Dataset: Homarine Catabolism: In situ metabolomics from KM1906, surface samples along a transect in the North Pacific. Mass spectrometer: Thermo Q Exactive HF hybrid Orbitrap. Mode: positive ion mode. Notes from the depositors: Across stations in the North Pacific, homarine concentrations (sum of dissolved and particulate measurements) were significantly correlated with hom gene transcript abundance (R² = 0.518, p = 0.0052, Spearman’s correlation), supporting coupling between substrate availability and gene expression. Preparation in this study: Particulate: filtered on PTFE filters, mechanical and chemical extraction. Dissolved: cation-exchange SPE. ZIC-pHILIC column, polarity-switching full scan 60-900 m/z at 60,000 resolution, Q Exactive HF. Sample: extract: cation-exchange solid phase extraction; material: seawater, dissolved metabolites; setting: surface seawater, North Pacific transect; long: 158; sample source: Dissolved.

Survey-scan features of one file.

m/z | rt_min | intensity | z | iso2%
212.165 | 18.86 | 1.8e4 | - | -
184.920 | 18.86 | 1.6e4 | - | -
195.122 | 18.87 | 1.8e4 | - | -
72.045 | 18.87 | 1.7e4 | - | -
234.116 | 18.87 | 1.6e4 | - | -
440.906 | 18.89 | 1.7e4 | - | -
176.962 | 18.89 | 1.6e4 | - | -
200.968 | 18.90 | 1.9e4 | - | -
552.871 | 18.92 | 2.0e4 | - | -
100.025 | 18.92 | 1.5e4 | - | -
502.881 | 18.93 | 1.8e4 | - | -
102.067 | 18.95 | 2.5e4 | - | -
289.248 | 18.98 | 1.5e4 | - | -
304.248 | 19.00 | 2.6e4 | - | -
392.961 | 19.00 | 2.4e4 | - | -
475.894 | 19.00 | 2.3e4 | - | -
398.913 | 19.00 | 1.9e4 | - | -
127.087 | 19.00 | 1.5e4 | - | -
227.269 | 19.01 | 1.7e4 | - | -
226.904 | 19.01 | 1.7e4 | - | -
212.212 | 19.01 | 1.7e4 | - | -
107.061 | 19.01 | 1.6e4 | - | -
276.921 | 19.01 | 1.6e4 | - | -
159.022 | 19.03 | 2.1e4 | - | -
218.895 | 19.03 | 1.8e4 | - | -
149.117 | 19.03 | 1.6e4 | - | -
77.039 | 19.04 | 4.8e4 | - | -
86.097 | 19.04 | 1.9e4 | - | -
316.188 | 19.04 | 1.9e4 | - | -
227.201 | 19.04 | 1.6e4 | - | -
60.058 | 19.04 | 1.6e4 | - | -
106.066 | 19.04 | 1.5e4 | - | -
140.959 | 19.06 | 5.8e4 | - | -
209.154 | 19.06 | 2.0e4 | - | -
380.859 | 19.06 | 1.5e4 | - | -
130.958 | 19.07 | 2.0e4 | - | -
144.081 | 19.07 | 1.6e4 | - | -
300.928 | 19.07 | 1.6e4 | - | -
412.889 | 19.07 | 1.5e4 | - | -
213.078 | 19.09 | 1.7e4 | - | -
280.163 | 19.09 | 1.6e4 | - | -
233.123 | 19.09 | 1.5e4 | - | -
124.041 | 19.10 | 2.1e4 | - | -
107.967 | 19.10 | 1.9e4 | - | -
166.050 | 19.10 | 1.7e4 | - | -
179.011 | 19.10 | 1.6e4 | - | -
112.087 | 19.12 | 2.3e4 | - | -
314.886 | 19.12 | 2.0e4 | - | -
105.070 | 19.12 | 1.6e4 | - | -
476.891 | 19.12 | 1.5e4 | - | -
226.937 | 19.14 | 1.7e4 | - | -
197.154 | 19.14 | 1.5e4 | - | -
188.948 | 19.14 | 1.5e4 | - | -
480.860 | 19.15 | 1.8e4 | - | -
93.041 | 19.15 | 1.5e4 | - | -
473.898 | 19.17 | 1.8e4 | - | -
379.901 | 19.17 | 1.7e4 | - | -
99.045 | 19.20 | 1.5e4 | - | -
109.076 | 19.21 | 1.9e4 | - | -
536.864 | 19.23 | 1.6e4 | - | -
84.045 | 19.23 | 1.5e4 | - | -
87.045 | 19.23 | 1.5e4 | - | -
170.154 | 19.24 | 1.9e4 | - | -
137.096 | 19.24 | 1.5e4 | - | -
169.086 | 19.28 | 1.6e4 | - | -
322.867 | 19.28 | 1.6e4 | - | -
101.080 | 19.28 | 1.6e4 | - | -
210.930 | 19.28 | 1.5e4 | - | -
89.060 | 19.29 | 2.0e4 | - | -
77.039 | 19.31 | 4.4e4 | - | -
176.962 | 19.31 | 1.7e4 | - | -
280.163 | 19.31 | 1.5e4 | - | -
214.906 | 19.32 | 1.8e4 | - | -
109.065 | 19.32 | 1.7e4 | - | -
70.041 | 19.32 | 1.6e4 | - | -
198.001 | 19.34 | 1.8e4 | - | -
143.011 | 19.34 | 1.8e4 | - | -
318.899 | 19.34 | 1.5e4 | - | -
100.051 | 19.35 | 1.5e4 | - | -
218.984 | 19.37 | 1.7e4 | - | -
261.121 | 19.37 | 1.6e4 | - | -
239.932 | 19.37 | 1.5e4 | - | -
211.170 | 19.37 | 1.5e4 | - | -
323.910 | 19.38 | 1.8e4 | - | -
373.947 | 19.38 | 1.7e4 | - | -
77.039 | 19.40 | 4.2e4 | - | -
240.142 | 19.40 | 1.7e4 | - | -
166.050 | 19.40 | 1.5e4 | - | -
340.883 | 19.41 | 1.7e4 | - | -
212.212 | 19.41 | 1.5e4 | - | -
213.185 | 19.41 | 1.5e4 | - | -
438.843 | 19.43 | 2.0e4 | - | -
404.859 | 19.43 | 1.8e4 | - | -
124.041 | 19.46 | 1.7e4 | - | -
375.887 | 19.46 | 1.5e4 | - | -
335.978 | 19.48 | 1.7e4 | - | -
227.272 | 19.48 | 1.5e4 | - | -
178.986 | 19.49 | 2.5e4 | - | -
100.040 | 19.49 | 2.1e4 | - | -
420.332 | 19.49 | 1.8e4 | - | -
328.834 | 19.49 | 1.6e4 | - | -
138.091 | 19.49 | 1.5e4 | - | -
136.076 | 19.51 | 1.7e4 | - | -
303.903 | 19.51 | 1.6e4 | - | -
381.881 | 19.51 | 1.6e4 | - | -
294.973 | 19.52 | 2.3e4 | - | -
178.903 | 19.52 | 1.5e4 | - | -
77.039 | 19.56 | 3.4e4 | - | -
358.919 | 19.57 | 1.6e4 | - | -
233.122 | 19.59 | 1.8e4 | - | -
302.882 | 19.60 | 1.5e4 | - | -
184.920 | 19.63 | 1.7e4 | - | -
236.898 | 19.63 | 1.6e4 | - | -
182.165 | 19.65 | 1.5e4 | - | -
61.049 | 19.68 | 1.5e4 | - | -
124.040 | 19.70 | 1.8e4 | - | -
200.968 | 19.71 | 1.8e4 | - | -
230.140 | 19.71 | 1.6e4 | - | -
91.030 | 19.73 | 1.8e4 | - | -
209.154 | 19.73 | 1.5e4 | - | -
381.880 | 19.77 | 1.7e4 | - | -
300.928 | 19.77 | 1.5e4 | - | -
120.024 | 19.81 | 2.0e4 | - | -
77.039 | 19.82 | 6.0e4 | - | -
85.051 | 19.82 | 5.8e4 | - | -
69.045 | 19.82 | 4.0e4 | - | -
213.077 | 19.82 | 2.5e4 | - | -
456.883 | 19.82 | 2.4e4 | - | -
136.062 | 19.82 | 2.2e4 | - | -
84.045 | 19.82 | 2.0e4 | - | -
86.097 | 19.82 | 1.9e4 | - | -
73.065 | 19.82 | 1.9e4 | - | -
126.077 | 19.82 | 1.6e4 | - | -
97.040 | 19.84 | 6.9e4 | - | -
96.056 | 19.84 | 4.9e4 | - | -
123.056 | 19.84 | 3.8e4 | - | -
137.057 | 19.84 | 2.8e4 | - | -
70.041 | 19.84 | 2.8e4 | - | -
211.097 | 19.84 | 2.3e4 | - | -
89.080 | 19.84 | 2.2e4 | - | -
73.040 | 19.84 | 2.1e4 | - | -
333.056 | 19.84 | 2.1e4 | - | -
107.061 | 19.84 | 2.0e4 | - | -
128.093 | 19.84 | 1.7e4 | - | -
167.154 | 19.84 | 1.6e4 | - | -
130.065 | 19.84 | 1.6e4 | - | -
129.066 | 19.84 | 1.5e4 | - | -
173.081 | 19.84 | 1.5e4 | - | -
120.056 | 19.85 | 4.5e4 | - | -
97.051 | 19.85 | 2.4e4 | - | -
135.067 | 19.85 | 1.7e4 | - | -
172.116 | 19.85 | 1.6e4 | - | -
210.930 | 19.85 | 1.6e4 | - | -
143.011 | 19.85 | 1.6e4 | - | -
121.051 | 19.85 | 1.5e4 | - | -
107.967 | 19.87 | 2.0e4 | - | -
124.041 | 19.87 | 2.0e4 | - | -
230.175 | 19.87 | 1.8e4 | - | -
276.921 | 19.87 | 1.8e4 | - | -
109.076 | 19.87 | 1.7e4 | - | -
111.039 | 19.87 | 1.5e4 | - | -
144.081 | 19.88 | 1.9e4 | - | -
101.079 | 19.90 | 1.7e4 | - | -
240.069 | 19.90 | 1.6e4 | - | -
302.882 | 19.90 | 1.5e4 | - | -
185.117 | 19.91 | 2.2e4 | - | -
129.091 | 19.91 | 2.1e4 | - | -
255.116 | 19.91 | 1.7e4 | - | -
159.027 | 19.91 | 1.5e4 | - | -
214.984 | 19.93 | 2.1e4 | - | -
157.086 | 19.93 | 1.6e4 | - | -
453.881 | 19.93 | 1.5e4 | - | -
127.087 | 19.94 | 1.9e4 | - | -
61.049 | 19.94 | 1.7e4 | - | -
179.064 | 19.94 | 1.6e4 | - | -
125.006 | 19.94 | 1.5e4 | - | -
227.270 | 19.96 | 2.2e4 | - | -
216.160 | 19.98 | 1.8e4 | - | -
249.185 | 19.99 | 1.9e4 | - | -
148.112 | 20.01 | 2.2e4 | - | -
171.960 | 20.01 | 2.0e4 | - | -
280.163 | 20.01 | 1.5e4 | - | -
232.114 | 20.02 | 1.7e4 | - | -
105.070 | 20.02 | 1.5e4 | - | -
77.039 | 20.04 | 4.8e4 | - | -
171.102 | 20.04 | 2.8e4 | - | -
156.077 | 20.04 | 1.6e4 | - | -
185.154 | 20.05 | 2.1e4 | - | -
182.027 | 20.05 | 1.5e4 | - | -
166.065 | 20.08 | 1.7e4 | - | -
77.039 | 20.10 | 4.5e4 | - | -
198.944 | 20.10 | 1.5e4 | - | -
123.081 | 20.11 | 2.2e4 | - | -
91.030 | 20.11 | 1.8e4 | - | -
256.984 | 20.11 | 1.5e4 | - | -
198.950 | 20.16 | 1.5e4 | - | -
170.118 | 20.16 | 1.5e4 | - | -
447.347 | 20.21 | 1.6e4 | - | -
111.039 | 20.22 | 1.9e4 | - | -
212.165 | 20.25 | 1.6e4 | - | -
475.893 | 20.25 | 1.5e4 | - | -
173.081 | 20.27 | 1.5e4 | - | -
105.070 | 20.32 | 1.5e4 | - | -
111.117 | 20.33 | 1.9e4 | - | -
230.085 | 20.35 | 5.9e4 | - | -
156.991 | 20.35 | 3.8e4 | - | -
300.928 | 20.36 | 2.8e4 | - | -
166.050 | 20.36 | 1.7e4 | - | -
171.960 | 20.38 | 2.3e4 | - | -
416.374 | 20.38 | 2.0e4 | - | -
173.081 | 20.38 | 1.5e4 | - | -
142.004 | 20.39 | 4.0e4 | - | -
101.035 | 20.39 | 2.0e4 | - | -
153.077 | 20.39 | 2.0e4 | - | -
379.901 | 20.39 | 1.9e4 | - | -
103.051 | 20.39 | 1.6e4 | - | -
77.039 | 20.41 | 6.6e4 | - | -
395.920 | 20.41 | 4.7e4 | - | -
346.982 | 20.41 | 2.8e4 | - | -
232.114 | 20.41 | 2.6e4 | - | -
274.937 | 20.41 | 2.0e4 | - | -
183.138 | 20.41 | 1.7e4 | - | -
178.903 | 20.41 | 1.6e4 | - | -
474.894 | 20.42 | 6.2e4 | - | -
401.887 | 20.42 | 5.5e4 | - | -
72.045 | 20.42 | 1.7e4 | - | -
316.188 | 20.42 | 1.6e4 | - | -
416.848 | 20.42 | 1.5e4 | - | -
188.948 | 20.42 | 1.5e4 | - | -
195.088 | 20.44 | 2.1e4 | - | -
258.916 | 20.44 | 1.8e4 | - | -
340.866 | 20.44 | 1.5e4 | - | -
186.149 | 20.46 | 2.4e4 | - | -
456.883 | 20.46 | 1.9e4 | - | -
207.018 | 20.46 | 1.8e4 | - | -
137.096 | 20.46 | 1.7e4 | - | -
99.067 | 20.46 | 1.5e4 | - | -
136.950 | 20.49 | 7.5e4 | - | -
217.107 | 20.49 | 4.1e4 | - | -
124.041 | 20.49 | 2.5e4 | - | -
239.932 | 20.49 | 2.3e4 | - | -
216.160 | 20.49 | 1.9e4 | - | -
353.906 | 20.49 | 1.7e4 | - | -
227.274 | 20.49 | 1.5e4 | - | -
156.102 | 20.49 | 1.5e4 | - | -
150.027 | 20.50 | 3.2e4 | - | -
482.837 | 20.50 | 2.9e4 | - | -
120.072 | 20.50 | 1.9e4 | - | -
234.116 | 20.50 | 1.7e4 | - | -
358.919 | 20.50 | 1.5e4 | - | -
166.064 | 20.50 | 1.5e4 | - | -
249.185 | 20.52 | 1.8e4 | - | -
125.091 | 20.52 | 1.8e4 | - | -
301.884 | 20.52 | 1.6e4 | - | -
200.968 | 20.53 | 2.4e4 | - | -
536.166 | 20.53 | 2.0e4 | - | -
412.889 | 20.53 | 1.7e4 | - | -
578.867 | 20.53 | 1.6e4 | - | -
208.935 | 20.55 | 4.0e4 | - | -
169.122 | 20.55 | 3.7e4 | - | -
298.902 | 20.55 | 2.2e4 | - | -
473.898 | 20.55 | 1.8e4 | - | -
144.081 | 20.55 | 1.6e4 | - | -
479.863 | 20.56 | 2.7e4 | - | -
462.147 | 20.56 | 2.2e4 | - | -
124.041 | 20.56 | 1.9e4 | - | -
128.093 | 20.56 | 1.5e4 | - | -
421.873 | 20.58 | 1.7e4 | - | -
172.097 | 20.58 | 1.6e4 | - | -
316.955 | 20.58 | 1.5e4 | - | -
416.848 | 20.58 | 1.5e4 | - | -
223.096 | 20.59 | 7.5e4 | - | -
382.877 | 20.59 | 5.7e4 | 1 | -
457.879 | 20.59 | 2.8e4 | - | -
552.871 | 20.59 | 1.9e4 | - | -
398.913 | 20.59 | 1.8e4 | - | -
266.915 | 20.59 | 1.7e4 | - | -
239.932 | 20.59 | 1.7e4 | - | -
128.082 | 20.59 | 1.7e4 | - | -
143.011 | 20.59 | 1.5e4 | - | -
132.102 | 20.61 | 6.5e4 | - | -
318.939 | 20.61 | 6.1e4 | - | -
261.121 | 20.61 | 2.1e4 | - | -
423.869 | 20.61 | 2.1e4 | - | -
604.820 | 20.61 | 1.7e4 | - | -
303.903 | 20.63 | 1.6e4 | - | -
111.044 | 20.63 | 1.5e4 | - | -
392.960 | 20.64 | 1.9e4 | - | -
159.065 | 20.66 | 2.7e4 | - | -
176.962 | 20.66 | 2.6e4 | - | -
362.929 | 20.66 | 2.0e4 | - | -
197.154 | 20.66 | 1.9e4 | - | -
99.067 | 20.66 | 1.8e4 | - | -
164.971 | 20.66 | 1.8e4 | - | -
167.107 | 20.67 | 3.5e4 | - | -
239.128 | 20.67 | 2.6e4 | - | -
188.128 | 20.67 | 2.4e4 | - | -
136.062 | 20.67 | 2.1e4 | - | -
343.895 | 20.67 | 1.5e4 | - | -
324.077 | 20.69 | 4.6e4 | - | -
207.018 | 20.69 | 2.3e4 | - | -
108.045 | 20.69 | 2.0e4 | - | -
159.022 | 20.70 | 2.8e4 | - | -
211.062 | 20.70 | 2.5e4 | - | -
506.853 | 20.70 | 2.5e4 | - | -
227.273 | 20.70 | 2.3e4 | - | -
440.906 | 20.70 | 2.2e4 | - | -
70.041 | 20.70 | 2.2e4 | - | -
139.075 | 20.70 | 2.2e4 | - | -
149.117 | 20.70 | 2.1e4 | - | -
404.859 | 20.70 | 2.1e4 | - | -
420.332 | 20.70 | 2.1e4 | - | -
109.076 | 20.70 | 1.7e4 | - | -
265.177 | 20.70 | 1.7e4 | - | -
119.086 | 20.70 | 1.7e4 | - | -
99.045 | 20.70 | 1.6e4 | - | -
279.159 | 20.72 | 7.3e4 | - | -
230.916 | 20.72 | 3.5e4 | - | -
137.057 | 20.72 | 2.9e4 | - | -
373.946 | 20.72 | 2.2e4 | - | -
195.088 | 20.72 | 1.7e4 | - | -
317.943 | 20.72 | 1.6e4 | - | -
69.045 | 20.73 | 3.1e4 | - | -
89.060 | 20.73 | 2.1e4 | - | -
125.082 | 20.73 | 1.7e4 | - | -
67.042 | 20.75 | 2.2e4 | - | -
112.087 | 20.75 | 2.0e4 | - | -
156.138 | 20.75 | 1.9e4 | - | -
178.903 | 20.75 | 1.8e4 | - | -
312.041 | 20.75 | 1.7e4 | - | -
358.919 | 20.75 | 1.7e4 | - | -
105.070 | 20.75 | 1.6e4 | - | -
159.027 | 20.75 | 1.5e4 | - | -
213.077 | 20.76 | 2.7e4 | - | -
233.122 | 20.76 | 2.1e4 | - | -
568.853 | 20.76 | 1.7e4 | - | -
198.950 | 20.76 | 1.6e4 | - | -
178.123 | 20.76 | 1.6e4 | - | -
198.906 | 20.76 | 1.5e4 | - | -
309.041 | 20.78 | 2.7e4 | - | -
202.144 | 20.78 | 2.2e4 | - | -
475.894 | 20.78 | 2.0e4 | - | -
255.116 | 20.78 | 1.7e4 | - | -
124.041 | 20.80 | 2.2e4 | - | -
111.117 | 20.80 | 1.8e4 | - | -
104.107 | 20.80 | 1.7e4 | - | -
121.029 | 20.80 | 1.6e4 | - | -
211.170 | 20.80 | 1.6e4 | - | -
77.039 | 20.81 | 7.0e4 | - | -
111.039 | 20.81 | 1.6e4 | - | -
164.136 | 20.83 | 3.2e4 | - | -
113.096 | 20.83 | 2.0e4 | - | -
227.201 | 20.83 | 1.9e4 | - | -
102.055 | 20.83 | 1.7e4 | - | -
166.050 | 20.83 | 1.6e4 | - | -
102.034 | 20.83 | 1.6e4 | - | -
478.866 | 20.84 | 4.6e4 | - | -
198.944 | 20.84 | 2.1e4 | - | -
84.045 | 20.84 | 1.9e4 | - | -
313.996 | 20.84 | 1.7e4 | - | -
143.154 | 20.84 | 1.6e4 | - | -
182.027 | 20.84 | 1.5e4 | - | -
447.926 | 20.84 | 1.5e4 | - | -
158.081 | 20.84 | 1.5e4 | - | -
232.114 | 20.86 | 2.3e4 | - | -
122.060 | 20.86 | 2.3e4 | - | -
157.086 | 20.86 | 2.0e4 | - | -
252.929 | 20.86 | 1.8e4 | - | -
151.097 | 20.86 | 1.8e4 | - | -
246.923 | 20.86 | 1.6e4 | - | -
91.030 | 20.87 | 1.7e4 | - | -
153.128 | 20.87 | 1.7e4 | - | -
343.896 | 20.87 | 1.5e4 | - | -
380.859 | 20.89 | 2.4e4 | - | -
71.050 | 20.89 | 2.2e4 | - | -
124.003 | 20.89 | 1.8e4 | - | -
128.071 | 20.89 | 1.6e4 | - | -
398.913 | 20.90 | 2.0e4 | - | -
412.889 | 20.90 | 1.9e4 | - | -
193.095 | 20.90 | 1.6e4 | - | -
167.155 | 20.90 | 1.5e4 | - | -
136.076 | 20.90 | 1.5e4 | - | -
100.025 | 20.92 | 1.9e4 | - | -
195.088 | 20.92 | 1.9e4 | - | -
81.071 | 20.92 | 1.6e4 | - | -
180.102 | 20.92 | 1.5e4 | - | -
265.177 | 20.93 | 2.2e4 | - | -
138.091 | 20.93 | 2.1e4 | - | -
138.066 | 20.93 | 2.0e4 | - | -
335.978 | 20.93 | 1.5e4 | - | -
440.906 | 20.95 | 1.5e4 | - | -
124.042 | 20.96 | 2.7e4 | - | -
179.064 | 20.96 | 2.3e4 | - | -
208.127 | 20.96 | 1.6e4 | - | -
137.057 | 20.96 | 1.5e4 | - | -
397.916 | 20.98 | 2.9e4 | - | -
453.881 | 20.98 | 1.7e4 | - | -
322.867 | 21.00 | 2.0e4 | - | -
416.374 | 21.00 | 1.9e4 | - | -
130.933 | 21.00 | 1.7e4 | - | -
